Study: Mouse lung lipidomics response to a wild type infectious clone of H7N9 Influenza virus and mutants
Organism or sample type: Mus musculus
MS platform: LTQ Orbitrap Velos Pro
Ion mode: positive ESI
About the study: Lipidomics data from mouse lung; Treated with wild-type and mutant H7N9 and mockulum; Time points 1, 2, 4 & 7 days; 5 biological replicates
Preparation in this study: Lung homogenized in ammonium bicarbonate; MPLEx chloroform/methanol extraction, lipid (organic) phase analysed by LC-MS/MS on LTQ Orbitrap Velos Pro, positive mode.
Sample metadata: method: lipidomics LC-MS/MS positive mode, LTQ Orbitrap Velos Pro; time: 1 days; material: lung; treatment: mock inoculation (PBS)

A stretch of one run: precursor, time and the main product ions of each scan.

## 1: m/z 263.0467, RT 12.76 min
161.0092 → 5
163.0265 → 6
175.1328 → 6
183.0419 → 13
195.9423 → 7
203.1805 → 17
205.0841 → 8
219.1235 → 25
220.0692 → 7
221.0147 → 31
222.0484 → 24
231.0079 → 8
235.0481 → 6
245.2160 → 100

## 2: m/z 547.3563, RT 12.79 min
176.9905 → 4
362.3059 → 5
405.2719 → 5
484.4722 → 2
487.3572 → 13
488.3308 → 4
489.2990 → 3
502.2436 → 100
529.3315 → 19
530.3892 → 38
538.6598 → 3

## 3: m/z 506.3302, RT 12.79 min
128.0474 → 2
217.0777 → 2
256.1559 → 2
320.1136 → 5
321.1146 → 8
363.0058 → 2
375.1718 → 8
376.1754 → 59
377.1782 → 100
396.2365 → 2
432.2387 → 14
433.2404 → 47
487.9269 → 3
489.3068 → 8

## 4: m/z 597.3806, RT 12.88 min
338.2923 → 18
412.4908 → 14
426.4359 → 23
499.4932 → 17
531.9481 → 19
534.3379 → 36
537.3268 → 15
541.4168 → 19
543.4387 → 20
552.3198 → 92
553.1770 → 23
561.4210 → 19
579.4622 → 100
580.4179 → 27

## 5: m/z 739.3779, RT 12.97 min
398.1766 → 12
455.5339 → 17
583.2048 → 12
625.8646 → 15
641.5082 → 21
649.4680 → 10
657.6587 → 16
665.6211 → 11
667.6553 → 11
681.4620 → 17
683.6399 → 12
686.5781 → 15
694.0717 → 12
721.3518 → 100

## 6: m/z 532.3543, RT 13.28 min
319.1095 → 5
375.1723 → 100
431.2349 → 79
487.2973 → 29
532.3551 → 5

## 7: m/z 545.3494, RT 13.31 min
364.3676 → 19
404.2498 → 14
408.3290 → 15
472.3707 → 11
479.8507 → 18
482.4663 → 32
485.0504 → 25
485.6595 → 11
500.3399 → 26
509.4355 → 13
526.3424 → 11
527.3420 → 100
528.1912 → 12
536.6150 → 10

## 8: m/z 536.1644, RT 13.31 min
147.0654 → 5
149.0448 → 58
167.0552 → 12
221.0840 → 13
223.0634 → 10
225.0430 → 3
239.0953 → 6
281.0511 → 81
299.0617 → 100
326.9655 → 7
341.0173 → 11
344.9760 → 23
359.0284 → 16
415.0364 → 47

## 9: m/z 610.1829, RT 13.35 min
149.0448 → 46
167.0549 → 9
221.0840 → 59
225.0429 → 5
239.0945 → 27
266.9987 → 15
281.0511 → 36
285.0094 → 100
299.0617 → 43
344.9763 → 16
355.0695 → 98
400.9842 → 28
415.0353 → 7
418.9951 → 17

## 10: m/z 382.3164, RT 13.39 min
175.0365 → 86
300.9247 → 6
319.3195 → 10
322.2747 → 4
323.0635 → 5
325.0830 → 4
326.8637 → 5
337.2848 → 100
338.0913 → 6
339.0525 → 7
340.2768 → 7
341.2034 → 6
364.1208 → 42
365.3621 → 15

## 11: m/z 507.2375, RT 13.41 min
100.1131 → 33
102.9782 → 17
142.8581 → 20
170.9359 → 21
176.9916 → 22
184.0730 → 100
213.9407 → 21
297.1266 → 49
339.6613 → 18
387.0116 → 17
447.1374 → 20
481.0214 → 21
496.7691 → 25

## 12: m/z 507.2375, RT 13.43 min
334.2409 → 8
421.4076 → 20
427.3377 → 9
445.3113 → 24
447.1692 → 10
448.3198 → 9
450.2600 → 12
453.1870 → 27
454.3792 → 20
463.2124 → 100
489.2480 → 8
490.2708 → 30
491.3469 → 15
499.2671 → 17

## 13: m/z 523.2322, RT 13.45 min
184.0589 → 17
333.2211 → 8
338.3395 → 9
449.3155 → 8
460.4408 → 12
462.4721 → 8
463.3989 → 16
464.3190 → 9
465.2761 → 20
477.5025 → 20
478.3244 → 28
504.4409 → 28
505.4789 → 100
506.3942 → 18

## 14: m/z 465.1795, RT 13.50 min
117.0101 → 14
147.0206 → 7
175.0155 → 11
181.0258 → 12
231.0777 → 6
255.1706 → 5
275.0677 → 7
313.1201 → 6
321.0290 → 12
331.1306 → 100
369.1827 → 12
377.0915 → 35
387.1933 → 19
433.1537 → 42

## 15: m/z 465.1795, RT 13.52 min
255.2115 → 5
331.1242 → 4
377.1865 → 3
387.1912 → 74
405.2784 → 2
409.0926 → 77
433.1559 → 100
433.9717 → 5
447.3730 → 7
448.2365 → 5

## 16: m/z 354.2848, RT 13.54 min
103.0308 → 100
175.0361 → 73
267.0575 → 4
291.2702 → 2
309.2630 → 7
336.2921 → 14
337.2418 → 39

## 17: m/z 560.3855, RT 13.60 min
153.0871 → 10
197.2201 → 11
200.9204 → 11
222.1886 → 8
273.2936 → 9
309.2446 → 10
479.3760 → 31
497.3593 → 38
500.4455 → 12
512.0518 → 11
515.3998 → 100
525.4966 → 11
542.3499 → 47
543.4269 → 58

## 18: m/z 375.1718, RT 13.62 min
263.0467 → 51
319.1094 → 100
375.1721 → 52

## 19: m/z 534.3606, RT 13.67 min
431.2454 → 2
432.2620 → 12
433.2461 → 19
487.4668 → 3
488.3847 → 39
489.3264 → 100

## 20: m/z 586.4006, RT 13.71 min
415.0131 → 5
431.2612 → 14
481.4282 → 6
487.2906 → 100
488.3785 → 4
505.3455 → 10
523.3540 → 17
526.4003 → 15
541.4957 → 16
545.3085 → 5
550.3988 → 9
563.9846 → 4
568.5080 → 15
569.4633 → 43

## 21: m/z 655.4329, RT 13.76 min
181.0258 → 9
227.0465 → 2
283.1090 → 9
313.1196 → 28
369.1825 → 42
487.1271 → 14
543.1903 → 99
599.2522 → 100

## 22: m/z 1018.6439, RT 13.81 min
305.9679 → 3
383.2039 → 3
531.3757 → 89
532.2812 → 100
653.6257 → 5
828.7136 → 9
859.3564 → 7
878.4980 → 3
936.3495 → 3
942.4066 → 4
958.1248 → 6
959.1663 → 9
986.3778 → 4
1001.4426 → 4

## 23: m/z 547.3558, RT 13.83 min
362.3642 → 5
405.3955 → 5
432.3689 → 4
469.2318 → 4
487.3424 → 21
488.3748 → 18
489.2919 → 3
491.2190 → 4
501.3531 → 4
502.2983 → 100
515.2399 → 4
529.4409 → 40
530.3939 → 41
531.2133 → 4

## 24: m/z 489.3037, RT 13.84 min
319.1060 → 5
320.1129 → 15
321.1151 → 15
375.1730 → 9
376.1752 → 66
377.1782 → 100
432.2348 → 6
433.2402 → 15

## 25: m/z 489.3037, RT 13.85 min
376.2065 → 7
377.2094 → 11
431.3984 → 3
432.3196 → 31
433.2484 → 100
433.8628 → 6

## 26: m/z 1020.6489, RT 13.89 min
520.3961 → 24
531.2106 → 50
534.1885 → 27
536.2096 → 22
686.3696 → 22
691.3326 → 24
890.2316 → 22
898.8726 → 17
942.5623 → 22
957.2332 → 25
964.5964 → 83
976.6075 → 39
991.6813 → 71
1002.4956 → 100

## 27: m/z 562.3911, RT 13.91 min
431.2931 → 7
487.2549 → 100
488.2542 → 15
489.2875 → 16
499.3369 → 11
502.2643 → 6
505.3370 → 10
516.7485 → 7
517.4366 → 50
520.4098 → 10
527.3950 → 6
530.5144 → 5
544.4163 → 17
545.2669 → 30

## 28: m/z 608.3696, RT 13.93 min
267.1794 → 20
507.3899 → 24
521.3657 → 16
527.4716 → 21
533.3536 → 17
545.3356 → 42
548.8293 → 71
550.1437 → 45
552.3121 → 28
553.1452 → 30
563.2230 → 56
572.1575 → 18
590.4047 → 81
591.3779 → 100

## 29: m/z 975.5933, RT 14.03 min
263.1327 → 6
375.2569 → 37
376.2295 → 59
377.2025 → 22
431.2268 → 43
432.2558 → 80
433.3542 → 14
487.4070 → 41
488.3879 → 100
489.3380 → 50
889.7428 → 5
919.5317 → 12
957.4530 → 6
958.2487 → 11

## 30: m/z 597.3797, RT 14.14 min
356.0943 → 19
454.2946 → 19
491.3249 → 17
494.2066 → 24
520.2808 → 19
534.5313 → 22
537.2083 → 26
539.3427 → 31
541.3773 → 21
552.3715 → 69
553.1584 → 22
561.2043 → 20
579.3344 → 100
580.3019 → 17

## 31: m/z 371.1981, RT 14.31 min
83.0675 → 7
128.9544 → 4
158.9941 → 45
165.0020 → 7
194.9990 → 4
211.0220 → 7
215.0100 → 100
241.1263 → 3
259.1353 → 14
294.9862 → 3
315.1241 → 5
329.0050 → 22
353.1841 → 8
355.0606 → 21

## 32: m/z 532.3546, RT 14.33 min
319.1089 → 4
375.1722 → 100
431.2345 → 79
487.2969 → 26
532.3549 → 5

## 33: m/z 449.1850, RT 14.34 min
97.0049 → 12
117.0100 → 100
118.0135 → 22
147.0204 → 42
148.0240 → 12
149.0359 → 10
155.0102 → 11
165.0309 → 24
179.0467 → 9
213.0076 → 16
243.0180 → 54
244.0219 → 27
362.0989 → 10
418.1633 → 18

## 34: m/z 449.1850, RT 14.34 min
146.9837 → 9
147.9747 → 3
165.0464 → 3
213.0071 → 2
243.0280 → 100
243.9920 → 44
313.2899 → 5
417.1957 → 5
418.2004 → 35

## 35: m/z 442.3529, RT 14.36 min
144.9996 → 33
221.1455 → 26
239.1664 → 78
245.2321 → 28
263.2118 → 13
270.2091 → 12
271.1014 → 25
281.2987 → 10
365.2508 → 11
379.3340 → 20
383.2716 → 65
397.2857 → 100
424.2746 → 20
425.3811 → 8

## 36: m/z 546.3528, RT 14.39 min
184.0271 → 47
185.0261 → 18
186.0377 → 14
361.3630 → 10
441.3318 → 2
485.3187 → 3
501.3670 → 14
527.5901 → 5
528.4020 → 82
529.4237 → 100

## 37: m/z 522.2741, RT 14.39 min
104.1068 → 3
124.9998 → 3
184.0731 → 100
185.0768 → 31
186.0777 → 19

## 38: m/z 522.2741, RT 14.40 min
125.0401 → 2
184.0623 → 100
185.0265 → 31
186.0264 → 17
449.2399 → 37
459.3616 → 4
476.4770 → 2
477.4117 → 4
502.5774 → 4
503.3547 → 67
504.3919 → 66
505.3036 → 5

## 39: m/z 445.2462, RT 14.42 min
240.2647 → 3
341.0896 → 5
382.0952 → 5
385.2406 → 2
389.0987 → 12
400.3262 → 5
427.2590 → 10
429.0731 → 100
430.1359 → 2

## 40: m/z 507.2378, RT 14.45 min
194.9438 → 38
313.2317 → 14
384.3091 → 9
415.1790 → 50
421.3451 → 16
445.4319 → 15
449.9246 → 13
452.2953 → 10
463.2355 → 100
465.3901 → 14
489.3585 → 58
490.3145 → 56
491.2844 → 15
499.1850 → 9

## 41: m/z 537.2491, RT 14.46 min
149.0447 → 84
150.0434 → 15
167.0554 → 23
184.0729 → 32
221.0843 → 16
281.0510 → 72
282.0513 → 83
299.0616 → 100
300.0619 → 93
344.9757 → 19
345.9756 → 29
360.0286 → 21
415.0356 → 26
416.0368 → 61

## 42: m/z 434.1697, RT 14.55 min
167.0911 → 3
297.0308 → 24
320.9579 → 2
322.8939 → 5
324.9930 → 2
371.0893 → 11
377.0932 → 4
378.1518 → 3
389.0269 → 100
416.2353 → 3

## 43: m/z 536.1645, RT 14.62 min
149.0448 → 46
167.0553 → 10
184.0731 → 24
221.0839 → 11
223.0632 → 10
239.0947 → 4
281.0511 → 81
299.0617 → 100
326.9657 → 4
341.0181 → 11
344.9762 → 13
359.0284 → 15
415.0365 → 59
503.1059 → 10

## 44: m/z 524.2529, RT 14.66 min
164.0128 → 6
184.0401 → 4
339.3752 → 15
383.2734 → 5
401.3324 → 6
461.2291 → 3
463.3120 → 2
479.3113 → 31
481.2511 → 100
482.3089 → 10
505.4143 → 3
506.3497 → 33
507.4443 → 4

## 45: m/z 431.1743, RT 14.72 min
208.9644 → 4
215.1092 → 10
237.1541 → 5
241.2007 → 9
271.2017 → 24
279.2255 → 11
311.3815 → 6
318.9763 → 32
320.9434 → 43
335.2226 → 64
343.0195 → 10
353.3114 → 6
375.1540 → 100
413.3733 → 6

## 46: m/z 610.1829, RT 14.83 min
149.0448 → 16
167.0554 → 3
184.0730 → 6
221.0842 → 27
239.0946 → 11
266.9982 → 5
281.0511 → 14
285.0095 → 30
299.0616 → 18
344.9769 → 4
355.0696 → 100
400.9840 → 11
415.0365 → 9
418.9946 → 6

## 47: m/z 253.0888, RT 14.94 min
111.0714 → 5
137.0418 → 5
169.0836 → 4
177.1194 → 3
179.1959 → 4
193.1323 → 14
195.1048 → 31
197.2378 → 6
199.1567 → 3
207.1588 → 13
210.9924 → 50
217.1544 → 18
225.2374 → 6
235.1738 → 100

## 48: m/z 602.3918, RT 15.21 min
417.1830 → 7
497.2336 → 10
503.3660 → 14
504.4283 → 6
521.4315 → 6
529.3599 → 7
539.4709 → 20
542.4522 → 17
543.2550 → 16
544.4609 → 100
557.4688 → 7
584.3693 → 43
585.4489 → 48
594.0670 → 9

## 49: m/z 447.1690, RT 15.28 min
141.0323 → 8
177.0276 → 4
215.0695 → 9
223.0061 → 9
241.1141 → 5
258.9650 → 15
271.1642 → 19
279.0521 → 25
289.1221 → 12
307.2343 → 5
335.0839 → 100
335.7706 → 5
391.0926 → 95
431.0804 → 13

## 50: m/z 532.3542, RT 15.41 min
319.1093 → 5
375.1720 → 100
431.2343 → 67
487.2968 → 21
532.3519 → 3

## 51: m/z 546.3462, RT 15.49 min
183.9489 → 4
185.0077 → 2
361.3102 → 4
441.3425 → 2
485.1917 → 29
486.1158 → 2
501.3158 → 3
528.3229 → 40
529.3578 → 100
529.9885 → 4

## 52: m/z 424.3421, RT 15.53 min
123.1330 → 17
189.1523 → 16
230.2579 → 44
241.1194 → 15
245.2605 → 46
263.3066 → 31
283.1728 → 17
295.1784 → 17
309.1610 → 20
361.3469 → 52
365.3332 → 47
379.1328 → 89
406.2112 → 59
407.4231 → 100

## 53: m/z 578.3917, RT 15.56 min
122.9690 → 12
420.3899 → 16
437.2509 → 31
497.4344 → 13
504.3972 → 27
515.3914 → 24
517.2852 → 13
518.3854 → 22
519.3717 → 16
520.4611 → 100
530.5284 → 14
533.3694 → 28
560.3876 → 68
561.5706 → 11

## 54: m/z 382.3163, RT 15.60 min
103.0707 → 100
136.9756 → 3
175.0311 → 50
251.1866 → 2
305.2676 → 2
308.0750 → 5
319.2189 → 6
322.2461 → 7
326.2425 → 4
337.1932 → 32
347.3076 → 3
364.2130 → 28
365.2979 → 11

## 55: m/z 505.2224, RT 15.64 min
103.0554 → 25
163.0152 → 50
171.0173 → 26
190.8719 → 28
206.9592 → 32
278.0927 → 27
292.8394 → 27
305.1345 → 32
321.0732 → 28
331.8988 → 34
364.2834 → 79
401.9744 → 27
445.2605 → 100

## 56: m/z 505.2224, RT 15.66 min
335.1330 → 4
362.2661 → 10
363.2668 → 4
364.3251 → 14
442.0146 → 4
444.1207 → 4
445.1520 → 7
459.3715 → 8
460.3525 → 11
485.4496 → 7
486.3196 → 5
487.3266 → 100
488.2863 → 86
489.0726 → 3

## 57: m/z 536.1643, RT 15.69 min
104.1070 → 11
149.0448 → 57
167.0553 → 12
184.0731 → 26
221.0840 → 13
223.0634 → 10
239.0947 → 6
281.0510 → 80
299.0616 → 100
326.9650 → 7
341.0176 → 12
344.9761 → 22
359.0280 → 15
415.0364 → 47

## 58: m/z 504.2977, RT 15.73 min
361.3066 → 5
362.3381 → 6
363.3012 → 20
441.3171 → 3
443.3695 → 3
444.2663 → 4
459.2833 → 3
484.3458 → 4
486.3428 → 100
487.3523 → 64
488.1367 → 3

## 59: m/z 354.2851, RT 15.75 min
103.0284 → 100
175.0612 → 68
266.9671 → 2
309.1780 → 9
337.2126 → 34

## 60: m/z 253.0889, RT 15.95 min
123.1329 → 4
151.1302 → 5
155.0522 → 4
165.1624 → 6
169.0532 → 11
183.0816 → 7
193.0892 → 13
195.0272 → 38
197.0609 → 5
211.0302 → 37
211.9642 → 4
217.2341 → 15
235.1445 → 100
236.1343 → 4

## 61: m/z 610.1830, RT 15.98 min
149.0447 → 17
167.0552 → 4
184.0730 → 22
221.0840 → 30
239.0945 → 15
266.9984 → 5
281.0509 → 18
285.0092 → 38
299.0615 → 22
344.9757 → 6
355.0694 → 100
400.9842 → 14
415.0362 → 9
418.9941 → 8

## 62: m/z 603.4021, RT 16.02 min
319.2879 → 4
474.3936 → 4
504.3889 → 5
530.4178 → 4
533.0296 → 14
533.8828 → 4
541.4351 → 10
544.4807 → 5
545.3898 → 12
546.4153 → 100
559.2393 → 11
569.4895 → 4
586.4244 → 17
587.5397 → 60

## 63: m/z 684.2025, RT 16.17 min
149.0447 → 57
167.0549 → 10
184.0730 → 15
221.0839 → 49
225.0424 → 42
239.0945 → 15
281.0506 → 15
285.0095 → 37
299.0614 → 20
341.0175 → 72
355.0696 → 24
359.0281 → 100
400.9843 → 17
418.9955 → 8

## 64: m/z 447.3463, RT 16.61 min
85.0895 → 15
99.0639 → 17
141.0578 → 80
289.0514 → 100
307.2062 → 35
384.3325 → 6
389.2230 → 9
391.2208 → 29
402.1448 → 10
411.1752 → 6
429.2910 → 23
430.2897 → 10
431.1103 → 73
438.9496 → 6

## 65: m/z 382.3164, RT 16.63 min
103.0566 → 100
175.1014 → 55
277.3279 → 2
319.2177 → 3
320.2698 → 2
324.2405 → 4
327.1491 → 5
337.2588 → 27
340.2878 → 5
346.3509 → 9
364.3564 → 22
365.2705 → 14

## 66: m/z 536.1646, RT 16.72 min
147.0654 → 5
149.0448 → 62
167.0554 → 12
221.0840 → 12
223.0635 → 12
225.0424 → 5
239.0947 → 6
281.0511 → 79
299.0617 → 100
326.9651 → 7
341.0177 → 13
344.9761 → 22
359.0288 → 16
415.0365 → 45

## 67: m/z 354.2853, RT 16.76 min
103.0347 → 100
175.0635 → 77
266.9373 → 2
294.0820 → 2
308.2896 → 3
309.3016 → 9
336.3105 → 12
337.2143 → 35

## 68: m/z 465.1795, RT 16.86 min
331.1328 → 4
369.2587 → 2
377.1681 → 2
387.2010 → 65
388.1580 → 3
409.1161 → 18
420.3740 → 2
433.2217 → 100
447.3781 → 7
448.1772 → 5

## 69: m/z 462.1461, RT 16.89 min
100.1122 → 42
117.9866 → 6
121.0999 → 7
140.0175 → 7
290.2843 → 14
303.9917 → 6
308.2924 → 8
339.2397 → 7
341.0174 → 14
359.0283 → 19
381.8062 → 6
433.1500 → 14
434.1571 → 100
446.3959 → 7

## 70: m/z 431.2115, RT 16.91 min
95.0257 → 11
98.9843 → 100
140.9863 → 4
161.0728 → 9
161.0960 → 3
208.9529 → 13
210.9497 → 7
225.0439 → 29
225.0673 → 14
311.2953 → 6
337.1924 → 4
343.0160 → 4
361.0261 → 6
431.2111 → 68

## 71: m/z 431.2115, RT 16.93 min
208.9619 → 15
225.0331 → 30
237.0201 → 11
311.3302 → 8
318.9365 → 44
319.9828 → 6
320.9194 → 100
321.8542 → 5
341.0862 → 6
343.0648 → 20
368.2184 → 12
375.1981 → 22
386.2769 → 9
413.2058 → 16

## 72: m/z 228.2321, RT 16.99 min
111.1274 → 8
116.1527 → 6
119.0981 → 9
144.1056 → 5
164.1913 → 4
169.1815 → 25
170.1396 → 10
171.9521 → 4
186.1261 → 5
193.1927 → 28
200.1856 → 16
210.1962 → 100
211.1684 → 57
228.2328 → 7

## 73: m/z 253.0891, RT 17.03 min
165.1058 → 4
169.1084 → 9
177.1525 → 6
179.1237 → 7
193.1371 → 9
194.9970 → 39
197.1427 → 8
207.1409 → 21
210.9779 → 72
212.1020 → 4
217.2156 → 23
225.1681 → 12
235.2430 → 100
236.2993 → 10

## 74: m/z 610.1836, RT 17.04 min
149.0448 → 16
167.0552 → 3
184.0731 → 12
221.0842 → 27
239.0947 → 14
266.9991 → 5
281.0511 → 15
285.0096 → 32
299.0616 → 18
344.9760 → 4
355.0697 → 100
400.9845 → 12
415.0367 → 9
418.9940 → 6

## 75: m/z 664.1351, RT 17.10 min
184.1341 → 21
479.3581 → 34
552.3340 → 18
605.4320 → 12
607.4202 → 39
608.4721 → 75
618.5474 → 18
619.3027 → 21
621.4462 → 100
628.1743 → 20
629.4762 → 15
645.4625 → 19
646.4620 → 70
647.5388 → 61

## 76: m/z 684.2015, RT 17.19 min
149.0450 → 30
184.0732 → 9
221.0843 → 38
225.0430 → 29
239.0949 → 18
281.0516 → 12
285.0101 → 21
299.0618 → 16
341.0182 → 63
355.0697 → 63
359.0288 → 100
400.9860 → 11
429.0885 → 36
639.2840 → 7

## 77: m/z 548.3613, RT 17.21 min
100.1123 → 2
104.1070 → 50
105.1104 → 18
124.9996 → 3
167.9806 → 3
184.0732 → 100
185.0769 → 37
186.0776 → 22
363.2865 → 2
461.2660 → 3
487.2198 → 6
505.2361 → 2
530.3506 → 8
548.3583 → 8

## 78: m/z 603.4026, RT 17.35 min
319.3121 → 2
505.4221 → 2
518.3801 → 10
544.3322 → 4
545.3618 → 100
585.2899 → 7

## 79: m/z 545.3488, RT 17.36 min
104.1070 → 37
105.1100 → 5
116.9675 → 4
120.1624 → 3
146.9810 → 12
151.8583 → 3
184.0731 → 100
185.0770 → 20
225.1384 → 3
271.0182 → 3
340.2903 → 5
420.8879 → 3
464.1872 → 4
475.7448 → 4

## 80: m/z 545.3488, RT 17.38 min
184.0785 → 26
441.4300 → 7
469.4034 → 7
482.2615 → 4
484.3249 → 8
485.2548 → 10
486.3777 → 36
499.5753 → 6
500.3297 → 18
509.1689 → 5
526.6595 → 12
527.3298 → 56
528.3581 → 100
529.3669 → 4

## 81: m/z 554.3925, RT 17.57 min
283.9979 → 4
327.2174 → 3
413.2232 → 37
478.4276 → 3
491.3987 → 10
494.2924 → 3
495.4272 → 2
496.3647 → 100
497.3495 → 3
498.2840 → 5
509.3919 → 23
524.3366 → 3
536.3268 → 13
537.3879 → 7

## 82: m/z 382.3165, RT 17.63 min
103.0478 → 100
150.9872 → 2
175.1584 → 43
309.2764 → 3
319.2743 → 4
322.1792 → 6
323.2707 → 6
324.0249 → 6
336.3018 → 4
337.2842 → 34
339.3764 → 3
346.3177 → 4
364.2882 → 33
365.3207 → 20

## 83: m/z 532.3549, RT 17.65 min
391.3499 → 17
431.3458 → 23
486.4480 → 3
487.3321 → 100
488.1635 → 4
514.4127 → 4
515.4166 → 3

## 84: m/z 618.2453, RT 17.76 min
184.0678 → 9
225.9694 → 100
288.9402 → 8
305.9407 → 35
345.9795 → 10
478.3518 → 87
516.4020 → 6
549.3381 → 6
558.2731 → 8
559.3997 → 5
573.5015 → 12
574.4490 → 39
600.2363 → 65
601.3510 → 13

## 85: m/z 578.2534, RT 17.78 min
267.9504 → 2
293.9618 → 4
321.9984 → 58
324.0428 → 3
437.4265 → 4
488.2747 → 13
504.4510 → 3
517.2512 → 2
518.3415 → 9
519.1909 → 2
520.2944 → 3
560.2726 → 100
561.2381 → 5

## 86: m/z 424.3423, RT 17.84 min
221.2263 → 4
230.1622 → 2
245.2195 → 9
263.2016 → 18
270.3351 → 3
361.3076 → 3
364.2646 → 2
365.2349 → 100
366.2550 → 7
379.2136 → 21
406.2870 → 21
407.3340 → 47
424.3413 → 51

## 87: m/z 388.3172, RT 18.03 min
139.1018 → 4
163.1201 → 7
193.1715 → 5
256.2066 → 4
269.3387 → 9
283.1186 → 6
285.1768 → 9
303.9280 → 4
325.2080 → 63
329.9904 → 4
343.2017 → 100
344.1417 → 5
370.3917 → 30
371.2142 → 41

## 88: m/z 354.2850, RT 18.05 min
103.0839 → 100
175.0466 → 73
267.1209 → 3
309.2681 → 6
337.3514 → 33

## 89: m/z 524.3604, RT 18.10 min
124.9550 → 2
184.0366 → 98
185.0296 → 26
186.0282 → 18
339.3004 → 13
461.1329 → 10
466.3572 → 4
478.4608 → 6
479.3507 → 16
481.2274 → 2
496.4767 → 3
505.5519 → 5
506.4265 → 100
507.4670 → 9

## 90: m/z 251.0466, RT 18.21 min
117.0747 → 8
123.1585 → 5
149.1757 → 12
151.1278 → 5
175.0961 → 26
177.1072 → 7
187.1933 → 6
191.1733 → 8
193.2099 → 6
205.2302 → 9
209.0703 → 6
215.1610 → 21
233.1975 → 100
234.1159 → 10

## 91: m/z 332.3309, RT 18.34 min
119.1015 → 13
169.0084 → 16
177.9692 → 10
191.9958 → 10
240.2449 → 30
248.1400 → 10
254.0417 → 9
269.1420 → 61
272.2425 → 10
287.1091 → 100
290.2701 → 35
291.1674 → 19
314.1488 → 37
315.2339 → 41
